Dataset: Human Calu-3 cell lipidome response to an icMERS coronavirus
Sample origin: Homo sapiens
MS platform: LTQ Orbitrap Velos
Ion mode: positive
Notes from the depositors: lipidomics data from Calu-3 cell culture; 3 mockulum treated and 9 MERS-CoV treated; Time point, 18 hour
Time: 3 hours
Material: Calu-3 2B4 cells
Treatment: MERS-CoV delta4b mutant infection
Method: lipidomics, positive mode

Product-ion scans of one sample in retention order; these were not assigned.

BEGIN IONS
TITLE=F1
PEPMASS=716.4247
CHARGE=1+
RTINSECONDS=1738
699.6362 17
698.6321 10
697.6231 6
660.3993 29
657.7244 6
656.2486 8
604.4607 8
548.2485 42
508.4431 9
433.3614 5
410.2189 100
285.2417 8
207.0752 53
191.0986 12
END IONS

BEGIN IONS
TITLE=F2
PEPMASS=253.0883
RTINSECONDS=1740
236.1736 31
235.2088 100
217.2047 17
210.9657 64
207.2462 7
197.0672 5
196.1529 19
195.0160 80
193.0262 33
169.0238 11
165.1411 6
151.0826 5
138.1077 9
123.0503 11
END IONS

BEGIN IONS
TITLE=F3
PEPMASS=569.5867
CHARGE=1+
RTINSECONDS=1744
286.3015 50
285.2980 100
284.2948 57
128.9535 7
END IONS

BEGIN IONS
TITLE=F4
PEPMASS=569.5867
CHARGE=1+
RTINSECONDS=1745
286.2552 55
285.2896 100
284.3213 53
END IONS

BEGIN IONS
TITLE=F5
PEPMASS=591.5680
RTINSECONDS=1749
574.6139 11
573.5469 16
533.4402 4
531.5110 7
308.2816 56
307.2632 100
306.2845 47
END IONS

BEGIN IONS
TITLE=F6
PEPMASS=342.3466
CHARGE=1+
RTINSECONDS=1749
326.9824 7
325.9871 5
324.3258 100
300.3270 5
282.3157 88
128.9540 6
END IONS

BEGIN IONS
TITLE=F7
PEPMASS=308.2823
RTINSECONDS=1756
266.7116 82
131.9946 84
98.9404 100
90.9097 85
END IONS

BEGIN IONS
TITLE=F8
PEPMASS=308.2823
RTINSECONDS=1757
291.2662 100
290.3187 17
273.2550 31
238.1957 4
212.2456 4
198.1754 5
179.2217 4
170.1639 4
142.0330 4
END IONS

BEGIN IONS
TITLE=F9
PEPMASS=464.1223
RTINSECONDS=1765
447.9069 10
447.2757 39
446.4556 100
445.4952 79
429.5082 11
427.6533 16
405.4441 18
404.4138 55
403.4192 14
377.1333 9
306.3056 78
251.1961 10
195.1109 8
180.9765 22
END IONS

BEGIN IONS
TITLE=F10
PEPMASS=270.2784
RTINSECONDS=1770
253.1550 100
252.1507 73
235.2245 22
234.1644 10
228.1098 11
224.2223 3
217.1720 11
210.1516 9
207.0838 4
200.1671 11
116.1557 5
102.0780 8
88.0024 6
END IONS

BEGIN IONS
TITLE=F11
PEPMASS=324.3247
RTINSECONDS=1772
307.2800 59
306.2050 100
282.2258 23
268.2393 24
265.1986 34
254.3173 23
247.2766 47
240.2204 28
226.2195 23
212.1544 25
198.1739 24
184.1702 21
170.1867 31
156.0591 20
END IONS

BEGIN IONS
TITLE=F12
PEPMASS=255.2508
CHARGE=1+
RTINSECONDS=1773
238.2092 100
237.1975 71
220.1843 60
219.1787 33
195.1200 5
156.1331 4
149.0602 5
137.0314 3
128.1013 3
123.0699 4
114.1199 3
109.0396 3
END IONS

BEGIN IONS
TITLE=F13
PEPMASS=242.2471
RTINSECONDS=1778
225.1366 89
224.2097 100
206.2538 22
200.9742 9
197.1144 6
187.2384 9
184.9960 11
184.1660 8
183.1963 11
182.0936 57
154.0422 8
142.1776 8
116.1378 7
88.0390 13
END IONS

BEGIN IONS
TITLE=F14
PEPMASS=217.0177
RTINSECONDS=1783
199.2130 64
176.0202 25
175.0551 14
173.1488 63
161.1344 12
158.0549 27
157.1365 100
155.1214 46
144.0674 4
129.0123 7
115.0642 9
114.0204 6
110.9988 14
107.0932 5
END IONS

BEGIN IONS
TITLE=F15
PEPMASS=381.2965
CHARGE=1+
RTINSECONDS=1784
364.4271 5
363.3344 100
339.4145 6
335.3975 6
325.3167 6
321.2808 5
315.3783 7
309.3633 30
299.0513 3
293.3463 4
265.3003 3
END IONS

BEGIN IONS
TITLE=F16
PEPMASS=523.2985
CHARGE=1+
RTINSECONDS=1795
505.4620 8
445.4247 4
401.2767 100
325.2226 57
309.2743 8
297.3020 4
221.1216 19
193.0764 11
116.9627 24
END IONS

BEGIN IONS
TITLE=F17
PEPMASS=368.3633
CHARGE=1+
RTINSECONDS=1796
351.3291 18
350.3727 100
340.3722 98
332.3358 9
324.3995 15
323.3910 8
319.3913 22
310.3469 6
309.3047 5
308.3021 11
301.3420 7
287.0426 7
282.9686 7
243.1284 5
END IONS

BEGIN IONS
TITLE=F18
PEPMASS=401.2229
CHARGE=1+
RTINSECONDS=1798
392.7401 4
384.3539 6
383.3769 41
365.2835 5
355.3934 4
346.1256 14
345.1693 100
341.2538 5
312.3059 4
311.2532 16
301.3082 5
288.9822 5
255.2379 4
193.1393 6
END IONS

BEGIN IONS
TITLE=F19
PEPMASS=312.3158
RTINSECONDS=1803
295.2818 58
294.3090 100
277.2777 33
276.2740 57
275.3031 4
241.2280 4
227.1957 4
213.1838 3
164.1143 3
150.0905 3
END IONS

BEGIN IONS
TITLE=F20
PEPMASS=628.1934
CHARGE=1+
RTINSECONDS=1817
611.6341 10
610.8475 18
609.9353 11
593.1810 45
577.0222 6
569.4031 8
568.3953 7
445.1254 33
429.2079 6
371.1077 100
355.0476 38
225.0227 7
222.9901 44
207.0726 8
END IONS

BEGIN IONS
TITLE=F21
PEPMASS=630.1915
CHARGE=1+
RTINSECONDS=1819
613.6459 34
612.6215 58
611.6946 33
595.2040 73
572.3223 28
545.1514 22
544.1188 22
447.2054 58
373.1330 100
372.1394 42
371.2231 54
357.1546 32
355.2030 21
223.0932 50
END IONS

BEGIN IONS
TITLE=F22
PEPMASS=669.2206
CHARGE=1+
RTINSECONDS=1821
652.5244 63
651.6118 100
650.7025 81
625.2344 27
611.4293 45
610.2530 30
609.4239 23
587.4197 47
584.2083 30
571.6273 53
549.4571 23
528.8853 32
359.9936 28
280.8513 53
END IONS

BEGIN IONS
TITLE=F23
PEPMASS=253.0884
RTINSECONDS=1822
236.2083 33
235.1708 100
225.1589 8
217.2697 19
210.9561 72
207.1594 9
196.0820 22
195.0050 87
194.1987 8
193.0108 38
169.0156 11
138.1179 11
123.1129 8
59.0853 34
END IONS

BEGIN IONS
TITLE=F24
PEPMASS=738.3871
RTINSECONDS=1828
738.3876 100
730.4816 2
695.3490 53
659.2706 2
615.9177 2
548.4504 2
548.2513 17
533.2429 7
505.2092 3
423.2950 2
329.2426 4
229.0996 7
213.1240 2
184.0737 7
END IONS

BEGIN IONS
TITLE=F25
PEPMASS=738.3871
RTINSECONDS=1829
721.7351 6
720.6176 9
695.4069 100
694.3085 9
681.3973 5
680.6050 4
679.8833 5
678.5342 3
653.4965 7
640.7265 3
549.2185 6
548.3946 78
335.8318 4
END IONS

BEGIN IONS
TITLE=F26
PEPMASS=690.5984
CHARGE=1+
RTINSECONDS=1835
673.6277 96
672.5676 100
654.8236 38
632.5149 34
631.6274 45
630.6428 96
629.8811 47
605.0219 35
406.2334 46
384.2090 42
382.2769 36
381.2784 65
330.3955 61
184.0550 40
END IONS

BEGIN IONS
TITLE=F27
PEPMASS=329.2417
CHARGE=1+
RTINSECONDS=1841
329.2413 100
312.3011 17
311.3181 60
299.1874 13
298.2664 30
269.1247 12
268.2699 15
255.0683 28
252.9789 68
250.9970 32
209.1374 15
195.0629 9
183.1191 14
181.0091 9
END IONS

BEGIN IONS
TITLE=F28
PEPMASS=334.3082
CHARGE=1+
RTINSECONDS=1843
317.2815 100
316.2404 42
299.3390 43
274.1685 5
250.2573 11
247.2548 5
238.2549 8
224.2813 12
219.1826 5
215.1407 6
208.1473 5
179.2015 6
177.1658 7
123.0380 6
END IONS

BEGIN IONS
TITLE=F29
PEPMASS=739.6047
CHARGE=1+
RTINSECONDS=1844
723.5617 100
722.6121 34
704.6298 59
682.6379 16
681.5495 74
680.5283 23
550.3633 29
459.3755 12
456.2161 25
454.9672 13
437.2368 16
334.2952 21
329.3060 13
290.2527 12
END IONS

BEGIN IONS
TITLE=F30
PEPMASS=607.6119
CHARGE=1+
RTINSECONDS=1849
591.5540 4
590.6063 5
589.5656 9
551.5341 6
549.5665 6
547.4217 3
413.3831 3
323.2690 33
310.3063 66
298.3336 100
END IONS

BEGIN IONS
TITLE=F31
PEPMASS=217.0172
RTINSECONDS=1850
199.0444 52
198.2025 6
189.1211 3
175.9171 11
175.0181 20
173.0650 37
161.1308 4
159.1699 7
157.9076 6
157.0357 100
154.9979 56
133.0775 4
114.1283 7
110.9072 4
END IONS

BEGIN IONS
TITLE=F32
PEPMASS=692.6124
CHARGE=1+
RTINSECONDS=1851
675.5655 36
674.5877 16
657.4580 7
635.5853 100
634.5641 8
633.5262 14
632.5904 14
577.5888 16
505.3750 12
409.1431 8
387.2896 15
381.3714 7
329.2291 97
183.9663 19
END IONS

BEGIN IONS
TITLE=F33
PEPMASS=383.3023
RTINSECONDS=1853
366.2871 7
365.2720 86
355.4208 82
354.4282 98
341.2989 12
327.2102 16
324.3533 18
323.2585 100
321.3206 10
311.3698 7
295.0733 9
253.2426 6
251.2176 9
247.2593 8
END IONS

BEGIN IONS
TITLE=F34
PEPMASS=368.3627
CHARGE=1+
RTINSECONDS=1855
351.2095 40
350.3070 100
340.4231 12
333.2979 17
332.2810 11
327.0756 13
326.3492 25
324.2708 19
310.2855 24
309.2609 27
308.2532 11
236.2749 7
209.0359 8
124.9779 7
END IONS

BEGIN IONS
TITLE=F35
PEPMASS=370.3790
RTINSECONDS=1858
353.0439 5
340.3575 14
329.0077 7
310.9969 6
268.9498 6
195.0362 100
116.9679 11
END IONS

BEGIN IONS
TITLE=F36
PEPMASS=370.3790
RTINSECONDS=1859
355.0370 13
353.1367 38
352.2795 42
341.2776 4
340.3434 60
335.2363 4
328.9532 100
325.3557 7
324.4012 10
311.1173 12
310.2199 6
296.2871 4
294.9946 16
194.9432 29
END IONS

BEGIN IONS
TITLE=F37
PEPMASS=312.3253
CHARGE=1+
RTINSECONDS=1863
312.3236 100
295.2487 15
294.2425 23
277.2673 7
276.2872 9
275.2530 7
200.2012 7
186.1028 5
130.0914 12
116.0612 18
109.0020 3
102.0051 17
88.0675 3
81.0279 3
END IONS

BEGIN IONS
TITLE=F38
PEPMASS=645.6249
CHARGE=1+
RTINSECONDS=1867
637.1623 11
628.5551 37
627.5611 100
609.6771 14
602.4243 10
601.4521 15
587.9047 24
586.5324 13
585.5178 18
583.6162 10
557.4926 20
515.3918 19
361.0068 18
334.3774 88
END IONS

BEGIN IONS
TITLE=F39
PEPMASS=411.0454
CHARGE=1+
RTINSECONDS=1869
393.2473 15
392.3778 9
351.1956 5
329.2313 46
216.9325 100
END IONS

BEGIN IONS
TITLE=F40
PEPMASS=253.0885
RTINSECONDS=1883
236.1555 28
235.1159 91
217.0969 14
211.0336 53
207.1525 12
197.2504 6
196.0925 16
194.9059 100
192.9716 40
178.2212 8
177.0451 9
168.8910 9
138.0919 7
58.9881 36
END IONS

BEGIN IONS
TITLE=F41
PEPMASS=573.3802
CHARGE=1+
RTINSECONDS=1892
564.8144 13
556.4760 63
555.3949 100
554.4862 32
538.4575 13
537.3463 22
531.3551 17
529.4022 18
516.5101 13
515.3144 38
514.4316 14
513.4248 27
488.0770 32
447.4506 13
END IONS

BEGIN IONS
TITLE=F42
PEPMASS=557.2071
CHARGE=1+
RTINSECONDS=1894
540.0405 100
538.3269 4
522.4949 5
357.3480 6
339.9445 15
183.1530 17
END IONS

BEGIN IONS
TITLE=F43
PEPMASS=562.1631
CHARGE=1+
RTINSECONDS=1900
502.3361 7
492.0389 6
476.4011 6
473.1729 6
460.2974 7
362.2886 19
361.2854 100
334.2349 11
274.2188 9
270.2429 10
184.0735 15
128.9537 18
124.9989 6
104.1068 20
END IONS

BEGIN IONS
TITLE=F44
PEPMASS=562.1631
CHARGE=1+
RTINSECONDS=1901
553.9214 13
545.4130 26
544.5223 85
543.6255 54
527.5341 8
517.5686 10
516.2808 23
504.4187 20
503.5899 13
502.4145 30
501.5064 27
362.3495 24
361.3657 100
334.2770 10
END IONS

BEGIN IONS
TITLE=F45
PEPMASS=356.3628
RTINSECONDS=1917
339.2371 56
338.3166 100
321.3077 18
320.2664 18
314.2017 16
312.3457 28
311.2537 26
302.2882 16
297.1732 25
296.3347 61
284.3529 24
280.8082 23
270.7550 37
268.0912 21
END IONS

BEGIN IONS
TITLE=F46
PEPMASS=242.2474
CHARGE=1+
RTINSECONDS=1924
225.1128 83
224.1136 100
207.0878 28
206.0714 21
205.0896 12
200.1678 14
189.2173 7
185.8249 7
184.1301 12
183.0687 23
181.9601 12
168.0654 9
155.0514 11
140.0556 9
END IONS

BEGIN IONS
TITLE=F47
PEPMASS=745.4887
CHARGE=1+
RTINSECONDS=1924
745.4921 15
690.3022 4
652.7357 4
599.4497 5
427.3407 6
303.2476 5
256.8161 5
219.1745 100
193.1008 23
185.0776 10
184.0734 92
163.1113 8
128.9537 7
117.0698 14
END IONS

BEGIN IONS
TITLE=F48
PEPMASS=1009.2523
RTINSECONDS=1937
991.6943 54
973.5184 26
965.7662 24
953.2477 28
949.6573 24
933.5976 28
924.4174 100
889.7084 49
768.1658 25
736.4664 27
692.6736 33
666.4738 28
538.2960 31
516.3264 33
END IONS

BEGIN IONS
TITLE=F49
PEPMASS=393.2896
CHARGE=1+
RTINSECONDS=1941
375.3982 34
281.1985 100
280.1223 71
279.1048 23
263.0827 14
168.9456 17
167.9609 21
166.9513 18
150.9678 49
149.9408 90
148.9226 98
114.0727 19
113.0453 28
71.0140 19
END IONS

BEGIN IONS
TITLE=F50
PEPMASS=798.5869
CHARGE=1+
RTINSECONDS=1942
781.6100 13
780.5569 100
740.8293 23
739.7584 63
736.5681 15
714.2659 13
713.1484 31
697.5487 16
657.5721 17
613.7354 18
599.7505 21
591.6260 16
221.9744 12
184.1198 12
END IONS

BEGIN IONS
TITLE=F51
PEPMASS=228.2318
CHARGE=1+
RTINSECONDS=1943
223.1569 17
211.1300 79
210.2021 100
199.8773 13
193.1316 35
187.0393 21
186.0298 18
170.1659 24
168.0177 71
128.0448 43
116.1333 16
114.0265 24
109.0813 12
102.0533 26
END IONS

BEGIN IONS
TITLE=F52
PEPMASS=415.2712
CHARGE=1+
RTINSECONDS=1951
415.2724 47
303.1470 10
302.1446 100
301.1411 48
190.0192 11
189.0160 23
172.0087 6
171.0053 12
END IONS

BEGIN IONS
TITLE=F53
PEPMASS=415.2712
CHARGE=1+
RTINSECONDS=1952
397.4279 5
303.1445 16
302.1129 100
301.1038 44
188.9455 3
170.9374 5
END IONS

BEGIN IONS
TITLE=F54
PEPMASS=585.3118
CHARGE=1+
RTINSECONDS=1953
576.5041 14
568.4037 34
567.3799 98
541.0231 31
529.4887 34
527.4926 26
525.9324 31
509.4308 17
501.0065 25
500.2867 19
473.2651 18
413.3355 73
353.2963 19
194.9619 100
END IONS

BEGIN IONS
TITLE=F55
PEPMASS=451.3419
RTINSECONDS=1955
434.3302 8
433.3770 100
415.4971 12
409.4092 9
405.4854 6
395.1458 8
393.3124 5
392.3222 12
391.3444 32
367.0296 5
333.2730 6
219.2361 5
155.0161 7
137.0721 5
END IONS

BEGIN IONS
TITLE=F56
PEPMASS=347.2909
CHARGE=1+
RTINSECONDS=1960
347.2901 100
329.3206 6
293.2422 4
208.8508 4
206.9766 8
200.1424 4
164.9211 8
151.0763 5
149.1340 4
135.0804 8
128.9536 8
123.1173 8
123.0806 5
109.1014 11
END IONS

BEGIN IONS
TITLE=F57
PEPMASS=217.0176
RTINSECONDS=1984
200.1257 9
199.2096 33
189.1302 4
175.9704 9
175.1217 8
173.0042 52
161.1674 6
158.0625 15
157.0431 100
155.0692 39
147.1280 6
115.0699 17
111.1517 3
83.0622 3
END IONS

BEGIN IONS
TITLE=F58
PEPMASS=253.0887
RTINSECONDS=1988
236.2774 21
235.1552 100
218.1892 10
217.1261 18
210.9836 53
207.0599 11
197.1790 13
196.2453 19
194.9779 37
193.0376 43
171.1692 5
169.0642 7
138.1403 7
108.9845 7
END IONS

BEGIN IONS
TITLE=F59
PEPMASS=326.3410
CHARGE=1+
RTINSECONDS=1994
309.2800 19
308.2373 47
294.2936 5
290.3093 13
282.3051 8
268.9427 5
268.2388 6
267.2223 100
266.0669 8
256.2306 18
251.0172 13
249.2309 7
228.2840 9
116.0452 5
END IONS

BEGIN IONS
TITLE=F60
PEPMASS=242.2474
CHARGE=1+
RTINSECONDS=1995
225.1925 83
224.1153 100
206.1703 23
200.1113 20
197.1655 11
188.2105 23
187.1433 25
184.9367 17
184.1375 17
182.0081 18
155.0916 8
130.0585 19
128.1301 20
122.9337 7
END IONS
